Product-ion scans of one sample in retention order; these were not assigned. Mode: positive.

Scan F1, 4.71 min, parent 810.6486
473.3163 -> 1000 | 810.6397 -> 316 | 417.2550 -> 312 | 621.4836 -> 191 | 361.1912 -> 145 | 792.5361 -> 47 | 793.5175 -> 43 | 184.0737 -> 37

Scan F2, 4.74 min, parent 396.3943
59.0628 -> 1000 | 396.3906 -> 418 | 149.0220 -> 277 | 379.2124 -> 130 | 379.3554 -> 67 | 249.0753 -> 53

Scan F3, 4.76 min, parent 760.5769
760.5748 -> 1000 | 184.0725 -> 193 | 742.5364 -> 107 | 571.4647 -> 95 | 601.4942 -> 41 | 758.1465 -> 13 | 743.5166 -> 12 | 619.5380 -> 11

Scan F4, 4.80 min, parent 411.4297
217.0173 -> 1000 | 100.1128 -> 663 | 411.4302 -> 274 | 149.0228 -> 95 | 293.0034 -> 62 | 366.3335 -> 60 | 232.9841 -> 55 | 150.0244 -> 53 | 394.2291 -> 52 | 83.0854 -> 44 | 338.3448 -> 40 | 352.0376 -> 34

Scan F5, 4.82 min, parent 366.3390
366.3360 -> 1000 | 279.0931 -> 482 | 280.2966 -> 148 | 349.2987 -> 135 | 348.3213 -> 131 | 338.3314 -> 120 | 296.3292 -> 112 | 201.0419 -> 62 | 195.0310 -> 61 | 100.1159 -> 47 | 220.9790 -> 43 | 296.3513 -> 37 | 286.8871 -> 37 | 280.3178 -> 36 | 149.0184 -> 35 | 202.0476 -> 31 | 306.0149 -> 25 | 107.0952 -> 22

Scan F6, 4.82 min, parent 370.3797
59.0625 -> 1000 | 312.3246 -> 225 | 352.3965 -> 195 | 282.3240 -> 117 | 353.3346 -> 98 | 335.2893 -> 63 | 100.1108 -> 52 | 357.3954 -> 44

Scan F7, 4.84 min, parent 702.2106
702.2098 -> 1000 | 355.0709 -> 729 | 371.1002 -> 673 | 429.0899 -> 485 | 445.1199 -> 484 | 341.0168 -> 359 | 281.0504 -> 234 | 223.0635 -> 171 | 667.1724 -> 152 | 267.0013 -> 148 | 297.0824 -> 114 | 207.0332 -> 52 | 519.1381 -> 46 | 284.3301 -> 40 | 315.0919 -> 30 | 359.0314 -> 28 | 685.1926 -> 28 | 651.1401 -> 26 | 299.0633 -> 24 | 73.0485 -> 23

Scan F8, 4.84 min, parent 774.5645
774.5564 -> 1000 | 184.0728 -> 194 | 756.5519 -> 171 | 772.0364 -> 10 | 633.5060 -> 9 | 756.5922 -> 9 | 284.3290 -> 9 | 633.4881 -> 7 | 585.4835 -> 7 | 615.4878 -> 6

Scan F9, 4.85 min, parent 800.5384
782.5591 -> 1000 | 184.0733 -> 471 | 641.5106 -> 439 | 764.5100 -> 87 | 640.3952 -> 74 | 659.5124 -> 69 | 341.3037 -> 68 | 659.5450 -> 67 | 339.2910 -> 57 | 337.2823 -> 44 | 682.4426 -> 42 | 517.3751 -> 41 | 377.2725 -> 32

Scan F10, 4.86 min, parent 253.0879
195.0357 -> 1000 | 116.9681 -> 758 | 59.0626 -> 441 | 253.0900 -> 102 | 134.9777 -> 53 | 88.9376 -> 34 | 152.9876 -> 31

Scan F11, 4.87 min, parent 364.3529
329.2509 -> 1000 | 347.3472 -> 913 | 347.3259 -> 783 | 195.0299 -> 513 | 329.3281 -> 333 | 329.2757 -> 222 | 251.0475 -> 194 | 196.0393 -> 171 | 98.9731 -> 122 | 273.2666 -> 101 | 147.1146 -> 74 | 109.1024 -> 64

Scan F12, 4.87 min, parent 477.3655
477.3603 -> 1000 | 59.0620 -> 555 | 460.2918 -> 142 | 348.1680 -> 75 | 195.0309 -> 40 | 89.0672 -> 27

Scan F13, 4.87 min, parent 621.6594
284.3306 -> 1000 | 509.1829 -> 133 | 538.2672 -> 91 | 621.6639 -> 83 | 565.2422 -> 66 | 526.2099 -> 54 | 279.1140 -> 51 | 453.1201 -> 44 | 223.0539 -> 38 | 133.0866 -> 35

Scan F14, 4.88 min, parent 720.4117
720.4088 -> 1000 | 184.0727 -> 313 | 284.3332 -> 117 | 100.1118 -> 101 | 621.3082 -> 91 | 535.4729 -> 73 | 185.0743 -> 59 | 548.4718 -> 57 | 702.5574 -> 53 | 702.5181 -> 43 | 579.5177 -> 39 | 535.4462 -> 19 | 437.2724 -> 17 | 661.4512 -> 10 | 605.5416 -> 10

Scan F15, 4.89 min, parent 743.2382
743.2402 -> 1000 | 59.0630 -> 116 | 584.4661 -> 66 | 584.4899 -> 47 | 683.4812 -> 38 | 725.4974 -> 29 | 59.0721 -> 28 | 725.4803 -> 20 | 683.5273 -> 10 | 340.2955 -> 7

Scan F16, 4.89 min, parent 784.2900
784.2922 -> 1000 | 625.5144 -> 485 | 766.5374 -> 482 | 643.5331 -> 444 | 184.0728 -> 339 | 100.1133 -> 254 | 599.4976 -> 169 | 766.5796 -> 138 | 766.5115 -> 127 | 598.4907 -> 84 | 125.0158 -> 77 | 625.5396 -> 77 | 624.5108 -> 77 | 340.3046 -> 57 | 339.2874 -> 56 | 184.0895 -> 52 | 643.4751 -> 39

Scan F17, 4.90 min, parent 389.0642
195.0354 -> 1000 | 116.9681 -> 295 | 371.0525 -> 222 | 389.0642 -> 69 | 134.9775 -> 44

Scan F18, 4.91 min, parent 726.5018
726.4984 -> 1000 | 184.0729 -> 229 | 585.4882 -> 177 | 537.4848 -> 34 | 339.2880 -> 28 | 537.4672 -> 23 | 724.1914 -> 20 | 430.2625 -> 16 | 185.1118 -> 14 | 284.3289 -> 13 | 341.3279 -> 9 | 59.0636 -> 8

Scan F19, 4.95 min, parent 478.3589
195.0354 -> 1000 | 284.3304 -> 431 | 478.3588 -> 208 | 116.9678 -> 171 | 134.9782 -> 33

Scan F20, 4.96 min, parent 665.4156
665.4133 -> 1000 | 184.0758 -> 336 | 284.3356 -> 259 | 647.5048 -> 184 | 177.1170 -> 144 | 285.3322 -> 122 | 656.9084 -> 92 | 368.3559 -> 69 | 133.0828 -> 62 | 89.0625 -> 51

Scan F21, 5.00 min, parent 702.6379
284.3296 -> 1000 | 184.0723 -> 311 | 702.6355 -> 121

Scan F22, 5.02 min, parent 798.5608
798.5572 -> 1000 | 780.5506 -> 132 | 184.0732 -> 104 | 615.4910 -> 44 | 739.4844 -> 43 | 739.4368 -> 11 | 657.5326 -> 10 | 639.4957 -> 7 | 609.4934 -> 7 | 795.9527 -> 7 | 781.5369 -> 5

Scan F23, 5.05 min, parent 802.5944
802.5890 -> 1000 | 784.5805 -> 365 | 184.0727 -> 178 | 643.5172 -> 24

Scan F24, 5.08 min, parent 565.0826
371.0523 -> 1000 | 195.0352 -> 219 | 329.0072 -> 114 | 565.0782 -> 71 | 116.9699 -> 33 | 310.9908 -> 31

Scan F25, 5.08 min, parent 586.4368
586.4395 -> 1000 | 487.3326 -> 230 | 100.1136 -> 125 | 375.2083 -> 122 | 431.2662 -> 117 | 195.0355 -> 106 | 542.4578 -> 59 | 533.4578 -> 26 | 196.0340 -> 18 | 116.9663 -> 17 | 284.3285 -> 15 | 319.1334 -> 8 | 319.1511 -> 8 | 235.1982 -> 7

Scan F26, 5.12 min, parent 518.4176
518.4151 -> 1000 | 100.1125 -> 596 | 419.3967 -> 312 | 483.3889 -> 180 | 509.8022 -> 79 | 419.3173 -> 72 | 195.0297 -> 49 | 55.0562 -> 26 | 324.2305 -> 21 | 235.0609 -> 18

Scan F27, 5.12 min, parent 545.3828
545.3809 -> 1000 | 59.0621 -> 100 | 543.6481 -> 45 | 528.3857 -> 44 | 195.0333 -> 30 | 510.4270 -> 11

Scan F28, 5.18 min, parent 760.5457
184.0728 -> 1000 | 742.5363 -> 665 | 601.5163 -> 283 | 575.4992 -> 193 | 702.4958 -> 155 | 619.5191 -> 81 | 549.4984 -> 41 | 496.3407 -> 34 | 700.5078 -> 31

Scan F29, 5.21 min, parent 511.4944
511.4946 -> 1000 | 59.0616 -> 346 | 195.0325 -> 82 | 282.2950 -> 79 | 348.2675 -> 44 | 390.9760 -> 23

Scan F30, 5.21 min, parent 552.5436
453.4413 -> 1000 | 552.5404 -> 407 | 282.2818 -> 210 | 299.3075 -> 146 | 358.3658 -> 129 | 355.0649 -> 109 | 371.0968 -> 97 | 215.2089 -> 87 | 281.2917 -> 85 | 195.0286 -> 84 | 198.2000 -> 61 | 100.1162 -> 58 | 198.1827 -> 57 | 371.1361 -> 56 | 197.2021 -> 44 | 341.0230 -> 35 | 281.0586 -> 32

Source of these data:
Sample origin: Homo sapiens
Run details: strain: Huh-7; material: cultured liver cells; method: positive mode QTOF
Study: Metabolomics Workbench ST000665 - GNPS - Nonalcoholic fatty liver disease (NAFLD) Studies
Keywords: Metabolomics Workbench, ST000665, MS analysis
